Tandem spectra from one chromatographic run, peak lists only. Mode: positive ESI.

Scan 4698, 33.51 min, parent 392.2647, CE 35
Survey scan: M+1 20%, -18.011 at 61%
114.9404 6
121.0207 7
125.0186 8
137.1582 11
149.1096 100
150.1263 66
151.1611 15
153.0156 13
165.0959 9
166.9888 17
168.2051 21
169.1514 9
217.1130 8
231.1617 6
238.0043 7
271.2527 14
278.7603 44
280.1354 8
295.0747 10
297.8566 7
300.0731 6
311.3350 9
314.9972 10
316.6862 8
318.2947 6
328.7632 37
329.3773 14
340.7611 7
346.3864 20
347.0512 50
349.8184 8
351.1674 29
356.9654 17
374.1726 51
383.1168 15
383.9663 7

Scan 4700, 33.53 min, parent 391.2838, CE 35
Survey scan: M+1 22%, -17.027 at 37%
149.0318 100
150.1145 6
167.0753 21
259.8950 6
260.7245 11
278.9183 42
297.0068 8
298.1165 16
299.0285 15
308.9790 5
327.0580 24
344.3972 9
345.0471 9
346.0805 6
347.1207 7
372.0915 13
373.1331 12
374.2145 4

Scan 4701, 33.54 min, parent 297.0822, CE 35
279.3124 12
281.0883 100

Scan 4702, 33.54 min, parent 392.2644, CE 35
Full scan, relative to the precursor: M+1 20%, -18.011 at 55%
113.0643 20
115.0905 11
123.0995 41
137.1540 19
149.0376 99
150.0352 84
152.8122 8
156.8561 20
160.9122 11
163.1850 9
166.9624 36
168.0887 18
171.0668 7
175.2162 6
179.1182 11
183.1318 10
215.2089 10
246.1637 6
261.2790 8
273.0576 6
279.0247 21
280.0241 46
286.1544 7
298.7471 17
300.2117 7
310.9182 29
316.3531 7
317.9463 9
329.0450 58
332.7009 7
341.4145 13
346.9270 100
356.0527 18
364.0372 8
374.2161 83
375.1731 37

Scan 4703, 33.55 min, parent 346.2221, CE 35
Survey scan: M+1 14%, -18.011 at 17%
113.0825 6
141.0949 5
157.1535 6
165.1577 7
171.1805 4
181.0885 4
182.9083 14
184.8247 8
205.2364 8
219.9659 5
220.8403 4
223.0116 12
225.2227 5
241.0946 6
264.2816 8
265.1606 10
269.2344 6
282.9709 100
299.8609 15
301.0438 87
304.7903 20
310.2446 15
311.2774 12
318.3956 5
328.2151 67
329.0919 29
339.9431 4

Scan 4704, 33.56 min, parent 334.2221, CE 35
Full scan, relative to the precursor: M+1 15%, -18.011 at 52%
99.0782 8
101.0356 9
111.0519 29
113.1041 32
119.0631 26
123.0877 28
125.1075 8
139.0884 8
152.9662 19
175.1276 11
179.2039 7
181.1691 10
187.1585 6
194.9399 7
209.2168 8
215.1394 18
222.1470 8
227.0238 9
229.2042 13
231.0760 19
234.2197 8
235.0757 12
236.8829 7
238.2700 6
255.1077 7
260.1617 12
261.9774 6
270.8582 100
278.3192 8
289.1494 46
293.1259 29
298.9298 31
313.2561 12
316.1155 96
317.0482 36
325.6761 27

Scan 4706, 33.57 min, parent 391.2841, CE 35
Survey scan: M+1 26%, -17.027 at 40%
123.0805 5
149.0106 100
167.0460 18
259.9949 9
279.0623 31
296.9742 9
298.0083 18
299.0083 10
309.1718 7
327.1334 15
328.1374 6
345.0402 8
371.9528 12
373.0760 9
374.2003 4

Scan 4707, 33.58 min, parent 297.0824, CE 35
279.1367 11
281.0350 100

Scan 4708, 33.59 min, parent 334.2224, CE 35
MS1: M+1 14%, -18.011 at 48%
96.9094 8
99.1183 7
113.1544 16
132.9215 6
139.1407 5
143.1751 6
148.9972 6
153.0469 4
157.1159 7
169.0449 8
171.1680 6
181.1432 16
187.1244 5
214.9561 17
231.0779 10
234.2759 7
253.3112 5
271.1299 32
274.1513 7
288.9619 100
293.0813 9
298.2927 9
302.7913 5
305.1682 9
310.9498 9
316.1446 38
317.1684 25

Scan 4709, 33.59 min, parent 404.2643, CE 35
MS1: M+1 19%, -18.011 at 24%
122.8955 8
155.1184 10
156.8760 8
183.0416 5
195.1369 10
223.2253 8
241.0948 6
284.7410 5
300.8830 4
305.3270 12
307.0901 6
322.9008 26
325.0193 11
340.6507 45
341.2514 100
351.3627 7
358.9337 75
360.0614 6
363.0089 7
368.9447 6
380.3756 6
385.8609 21
386.8007 21

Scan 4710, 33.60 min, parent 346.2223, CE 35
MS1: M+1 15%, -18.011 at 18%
143.1575 5
149.1000 7
151.1934 10
155.0671 6
163.1877 9
168.9572 13
170.1435 5
179.1239 6
195.0607 7
199.1181 7
205.0570 5
212.9565 5
222.8750 6
225.0558 11
229.0108 4
242.7409 9
255.0485 11
265.2346 18
266.1488 5
283.0677 94
285.1273 5
287.1541 10
299.8376 9
301.0471 100
305.2815 19
310.1189 27
311.1900 13
314.0336 7
314.9868 6
327.3776 19
327.9979 46
328.7103 22
329.3314 11
336.9800 5

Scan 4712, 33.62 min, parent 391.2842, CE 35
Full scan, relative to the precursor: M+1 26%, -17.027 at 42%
149.0500 100
150.1406 4
166.9936 25
278.9594 38
297.1984 11
298.0600 21
299.1056 14
309.1505 5
326.9722 26
328.0615 6
329.0106 5
345.1194 12
346.1628 5
347.1379 5
354.9893 6
371.8918 8
373.0248 17
374.1177 10

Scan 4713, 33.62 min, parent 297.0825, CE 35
279.2253 11
281.0994 100

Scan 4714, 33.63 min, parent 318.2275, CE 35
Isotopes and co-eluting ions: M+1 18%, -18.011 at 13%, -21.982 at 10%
109.1077 5
123.1049 4
136.9705 7
147.1767 5
155.0898 6
177.1945 8
195.1821 7
214.9388 15
219.1909 100
239.0435 7
254.8837 50
272.1872 27
272.9839 92
273.9773 5
276.9507 5
283.0463 4
300.0359 24
300.9827 21

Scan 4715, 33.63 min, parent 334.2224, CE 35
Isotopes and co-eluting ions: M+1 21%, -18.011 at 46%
97.0646 8
99.0744 5
107.1083 6
113.1329 43
121.1635 12
143.1291 4
153.1072 19
156.8747 6
169.1288 10
170.9529 11
179.1603 11
192.1550 9
194.9436 8
202.2191 5
213.2722 18
214.7860 5
228.9408 15
230.8282 15
238.1131 7
241.0890 7
253.2485 14
260.2071 5
270.8120 61
274.0433 13
275.1560 5
280.1237 13
287.1969 9
288.3235 41
289.1237 100
292.8730 33
294.2202 18
297.2928 6
313.7518 11
316.2429 98
317.1385 15
325.3159 7

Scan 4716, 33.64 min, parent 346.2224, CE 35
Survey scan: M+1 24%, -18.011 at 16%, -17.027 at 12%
147.0425 5
150.9243 6
165.0650 9
167.1178 4
193.1737 10
223.2397 18
229.8810 8
235.0669 5
241.2098 7
254.9047 20
255.8494 8
265.1841 9
269.2344 11
282.9704 55
286.1490 7
293.3005 5
300.2402 19
301.0247 100
305.0399 5
310.3452 9
311.1258 5
315.1672 5
317.3611 6
325.1242 10
326.0384 11
328.0100 65
328.9353 13
330.9952 5
333.9329 5
334.7337 4
336.8956 18

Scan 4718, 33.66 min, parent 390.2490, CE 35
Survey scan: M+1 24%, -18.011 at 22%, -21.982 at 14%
123.1589 7
149.0292 100
166.9476 25
278.9429 29
297.0234 11
297.9364 16
298.9772 16
309.1039 5
326.0188 5
327.1045 19
329.0942 5
344.9302 15
346.1523 4
347.1260 5
349.1873 4
354.8947 4
371.9846 7
373.0168 11
374.0840 5

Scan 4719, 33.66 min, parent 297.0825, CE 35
279.1180 10
281.0952 100

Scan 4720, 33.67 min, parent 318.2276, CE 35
137.0975 6
158.9185 5
177.1947 5
215.1208 11
219.2130 100
237.1389 10
239.0934 11
254.8559 48
273.0375 61
276.7635 10
300.3234 35
301.2035 9

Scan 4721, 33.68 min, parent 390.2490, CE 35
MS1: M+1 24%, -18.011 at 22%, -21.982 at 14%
113.1327 7
123.0327 28
127.1228 6
133.0062 6
139.1607 17
154.9760 6
157.0642 7
168.0779 6
169.0819 9
180.9466 6
209.1591 9
225.1841 5
227.0625 6
229.0972 5
233.0769 7
243.0551 8
269.0685 6
282.7312 8
285.1720 10
287.1292 8
291.2175 6
296.9689 24
298.1338 77
309.0165 24
310.8171 13
313.2579 6
326.9131 100
328.2648 8
330.4040 17
337.2899 8
344.8432 98
349.3643 15
369.2530 13
372.2138 57
373.1649 13
378.4302 8

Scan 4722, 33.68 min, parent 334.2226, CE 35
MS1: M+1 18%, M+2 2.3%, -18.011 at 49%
97.1153 4
99.0244 5
101.0180 13
113.0916 31
128.9645 6
141.1031 4
153.0744 6
156.8539 13
171.1176 18
173.0132 4
174.8105 4
230.8374 5
239.0154 4
243.0756 5
253.1565 14
270.9536 83
278.1444 8
287.7196 14
288.9497 100
292.1765 6
293.1210 20
298.1661 4
299.2154 10
316.0840 68
317.2081 25
318.9797 9
325.2937 13

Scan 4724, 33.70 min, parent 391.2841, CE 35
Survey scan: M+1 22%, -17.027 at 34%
123.1649 5
139.1110 4
149.0465 100
150.1136 7
167.0386 20
278.9620 39
297.0584 8
297.9742 16
298.9589 20
308.9927 6
327.0479 18
329.0434 6
345.0863 16
347.0701 6
348.9473 4
349.8705 6
372.4206 11
373.2830 8
374.2117 4

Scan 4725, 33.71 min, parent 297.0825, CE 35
279.1219 11
281.0780 100

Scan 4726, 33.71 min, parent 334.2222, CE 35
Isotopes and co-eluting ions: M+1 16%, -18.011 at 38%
109.0337 7
113.0430 27
123.1235 11
157.1963 8
177.0535 8
187.0667 4
198.1551 4
200.1471 5
205.2163 5
211.1635 15
213.2177 9
214.9106 17
241.2767 9
243.8163 4
246.2783 6
252.9336 6
257.2034 8
259.2395 5
260.2646 25
271.1860 42
288.7360 100
292.7138 20
293.7925 5
299.1165 17
316.1859 58
317.2812 15
318.9881 5

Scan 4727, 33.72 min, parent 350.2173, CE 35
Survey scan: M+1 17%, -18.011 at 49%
111.1415 54
113.0532 14
121.1604 6
127.1209 10
150.8871 10
155.0094 7
156.0197 8
161.1824 6
162.9966 9
186.9753 12
189.1108 8
210.2002 9
215.8684 5
220.1607 24
227.2670 6
244.9676 7
247.1764 5
260.0104 14
269.1926 12
270.9266 29
274.1725 11
276.1321 46
286.7821 91
299.0200 22
304.1599 28
305.2502 88
308.6818 15
309.7969 35
314.3793 21
315.2376 5
317.1658 7
322.7488 8
330.1342 35
332.1884 100
333.0768 82
348.0887 9

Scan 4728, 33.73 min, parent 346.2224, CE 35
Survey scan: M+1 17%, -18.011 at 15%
135.0957 5
153.0722 5
155.1048 4
158.9643 6
169.0564 14
170.9877 4
173.2198 5
182.9625 7
204.0394 7
219.2270 8
227.0718 25
229.1428 8
235.2264 12
239.2527 6
241.0175 7
267.2424 7
283.0929 100
288.2941 7
300.0943 24
300.9817 77
302.2097 6
304.7175 18
328.0420 79
328.9842 25
337.2592 8

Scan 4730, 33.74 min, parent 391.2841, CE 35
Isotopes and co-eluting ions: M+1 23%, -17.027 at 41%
149.0877 100
156.8116 5
167.0802 32
259.9420 10
278.9123 36
280.0598 4
296.8304 8
297.9582 22
298.9503 13
309.1565 5
326.6740 10
327.3079 21
328.9625 8
344.9313 22
346.0377 11
371.9834 9
373.0210 13

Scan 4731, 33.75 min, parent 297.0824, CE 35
279.2789 7
281.0893 100

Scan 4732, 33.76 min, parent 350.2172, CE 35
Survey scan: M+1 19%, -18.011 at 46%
111.0825 21
151.1336 8
171.0669 10
181.0961 6
186.8287 19
268.2185 5
275.7213 9
287.0630 31
290.1882 6
303.0648 4
304.1395 16
305.1255 54
306.2659 6
309.1452 12
320.2735 4
321.0107 4
332.0980 100
333.1647 47

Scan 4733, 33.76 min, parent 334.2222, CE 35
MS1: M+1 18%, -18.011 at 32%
109.0627 5
111.1503 13
113.0990 39
123.1136 13
130.8358 4
136.1243 5
153.1700 5
170.9568 13
182.9747 5
200.2360 5
215.0582 13
223.1744 5
239.2446 4
253.2689 7
257.2535 9
259.7242 11
270.7446 40
288.3036 20
288.9592 100
293.0629 16
305.1475 4
316.1216 67
316.9362 18
318.9888 6

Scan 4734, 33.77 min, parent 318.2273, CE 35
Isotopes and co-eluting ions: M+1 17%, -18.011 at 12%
137.1817 13
140.8919 6
151.2002 5
159.0100 10
173.1435 13
199.1216 4
234.1635 5
237.1102 12
239.1223 15
254.9626 54
272.7994 100
277.0655 9
282.2015 7
283.1297 7
300.1824 23
301.1259 23
309.2392 4

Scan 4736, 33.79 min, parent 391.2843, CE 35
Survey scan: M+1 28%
149.0346 100
150.1071 5
167.0657 22
278.9333 40
280.0161 4
296.8977 6
297.9804 18
298.9851 14
309.0757 7
326.9084 20
327.9625 5
344.2104 6
345.0798 11
346.9734 5
372.0620 12
373.0507 15
374.0528 5

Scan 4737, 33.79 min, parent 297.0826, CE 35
279.2768 12
281.0652 100

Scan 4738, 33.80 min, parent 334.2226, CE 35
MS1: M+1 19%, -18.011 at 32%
99.0440 7
112.9778 48
141.0926 12
151.1976 5
157.0021 8
171.0510 16
213.1706 22
214.8172 10
231.0545 5
234.8244 5
250.7224 8
252.9228 5
255.0831 4
257.0931 5
260.0091 17
270.2557 19
271.0896 49
274.2336 5
287.9830 12
289.2521 38
292.9246 16
298.8458 17
316.1154 100
317.1049 14
321.3731 5

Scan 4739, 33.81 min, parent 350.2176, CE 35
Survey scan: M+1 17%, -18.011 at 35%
113.0024 7
123.0504 5
128.9883 9
135.1321 5
140.8767 6
151.0737 13
157.0460 15
165.1783 6
169.0700 6
179.2244 7
181.1339 14
195.1978 7
213.1956 5
220.1555 17
228.8746 7
230.9853 18
275.3315 10
276.2408 24
287.0290 41
290.2879 8
291.2563 5
293.1508 17
305.3712 16
309.0954 10
314.8300 14
318.2055 8
332.1954 100
335.3058 6

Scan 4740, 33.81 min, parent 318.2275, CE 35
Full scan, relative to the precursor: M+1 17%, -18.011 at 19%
97.1076 6
137.0938 6
139.0942 7
155.1822 5
159.1282 6
214.8065 7
219.2338 9
239.0550 7
254.9564 35
272.1596 8
272.8776 100
277.0485 5
299.9789 12
301.0410 16

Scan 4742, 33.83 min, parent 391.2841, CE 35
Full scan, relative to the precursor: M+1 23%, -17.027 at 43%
123.1043 5
149.0564 100
150.0436 6
167.0201 22
278.9646 29
297.1282 8
298.0477 21
298.9605 11
309.2119 5
326.9987 21
329.0472 6
344.9769 16
346.0390 5
347.0984 4
354.9280 6
372.1870 10
373.1186 13
374.1205 8

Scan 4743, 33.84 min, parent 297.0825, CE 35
279.2047 9
281.1732 100

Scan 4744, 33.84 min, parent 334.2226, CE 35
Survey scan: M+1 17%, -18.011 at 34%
97.1075 37
98.9517 14
113.1187 54
115.1361 6
139.0159 7
141.0744 10
149.1425 8
153.1686 15
157.0556 10
171.0723 13
179.0442 7
187.0662 6
212.0606 4
213.0631 7
230.7581 11
249.1433 6
252.9527 8
255.1096 9
259.9186 18
270.9839 65
274.3126 6
274.9136 5
276.2562 8
289.2017 88
290.9827 7
292.7064 24
296.1067 9
297.8560 7
298.8055 10
302.8326 6
309.7886 5
316.0136 100
317.1414 13
325.0666 9

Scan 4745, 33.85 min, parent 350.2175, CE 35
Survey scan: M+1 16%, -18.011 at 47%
113.0955 5
114.9799 15
161.0756 4
213.1946 8
215.1122 15
219.9276 11
227.0893 6
250.8792 5
266.0888 5
269.1340 11
270.8487 5
275.1724 4
276.2449 8
278.2334 7
286.3276 4
287.1204 7
290.2174 7
305.2552 13
307.0586 9
314.1797 6
314.9387 5
319.1794 5
320.6684 10
322.0761 5
332.0833 100
333.0940 17
334.0779 4
341.0544 13

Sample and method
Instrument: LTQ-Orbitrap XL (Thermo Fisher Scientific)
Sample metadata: blank or medium control
Project: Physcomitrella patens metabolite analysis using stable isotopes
